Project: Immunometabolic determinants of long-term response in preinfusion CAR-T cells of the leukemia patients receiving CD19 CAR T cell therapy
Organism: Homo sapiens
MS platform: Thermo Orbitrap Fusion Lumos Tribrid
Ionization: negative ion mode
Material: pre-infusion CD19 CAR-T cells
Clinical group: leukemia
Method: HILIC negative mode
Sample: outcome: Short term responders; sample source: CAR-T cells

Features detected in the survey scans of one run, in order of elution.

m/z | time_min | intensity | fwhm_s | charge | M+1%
178.2930 | 14.45 | 3.1e4 | 5 | - | -
288.0019 | 14.46 | 2.6e4 | 4 | - | -
201.3521 | 14.47 | 3.3e4 | 7 | - | -
85.0066 | 14.48 | 2.6e4 | 6 | - | -
202.0550 | 14.51 | 1.2e5 | 8 | - | -
250.9816 | 14.51 | 3.2e4 | 7 | - | -
113.9943 | 14.53 | 1.6e5 | 16 | - | -
201.6842 | 14.55 | 8.4e4 | 6 | - | -
155.0093 | 14.56 | 2.6e4 | 11 | - | -
112.9813 | 14.63 | 4.0e4 | 11 | - | -
202.0490 | 14.64 | 4.5e4 | 9 | - | -
288.0131 | 14.64 | 2.6e4 | 4 | - | -
85.0064 | 14.64 | 2.6e4 | 9 | - | -
202.0525 | 14.66 | 4.6e4 | 4 | - | -
115.0400 | 14.67 | 2.1e5 | 18 | - | -
129.9895 | 14.68 | 2.5e4 | 14 | - | -
75.0087 | 14.72 | 2.8e5 | 10 | - | -
202.0470 | 14.72 | 6.1e4 | 6 | - | -
155.0092 | 14.72 | 2.5e4 | 9 | - | -
202.0887 | 14.73 | 2.6e5 | 13 | - | -
116.9340 | 14.73 | 4.2e4 | 8 | - | -
250.9815 | 14.73 | 2.4e4 | 6 | - | -
336.9353 | 14.76 | 2.5e4 | 26 | - | -
202.4756 | 14.77 | 5.8e4 | 7 | - | -
174.9641 | 14.77 | 4.2e4 | 48 | - | -
202.4724 | 14.79 | 4.8e4 | 6 | - | -
202.1092 | 14.79 | 3.6e4 | 7 | - | -
202.0994 | 14.80 | 1.1e5 | 9 | - | -
202.0451 | 14.80 | 3.2e4 | 4 | - | -
85.0059 | 14.80 | 2.6e4 | 10 | - | -
116.9343 | 14.81 | 3.9e4 | 5 | - | -
115.0400 | 14.83 | 2.1e5 | 9 | - | -
93.0094 | 14.86 | 2.1e5 | 123 | - | -
112.9822 | 14.88 | 5.4e4 | 5 | - | -
155.0089 | 14.88 | 3.1e4 | 5 | - | -
202.0381 | 14.91 | 3.6e4 | 4 | - | -
202.0262 | 14.91 | 2.6e4 | 5 | - | -
112.9819 | 14.92 | 4.7e4 | 4 | - | -
202.1135 | 14.92 | 5.5e4 | 6 | - | -
115.0400 | 14.95 | 2.1e5 | 2 | - | -
129.0557 | 14.95 | 2.0e5 | 3 | - | -
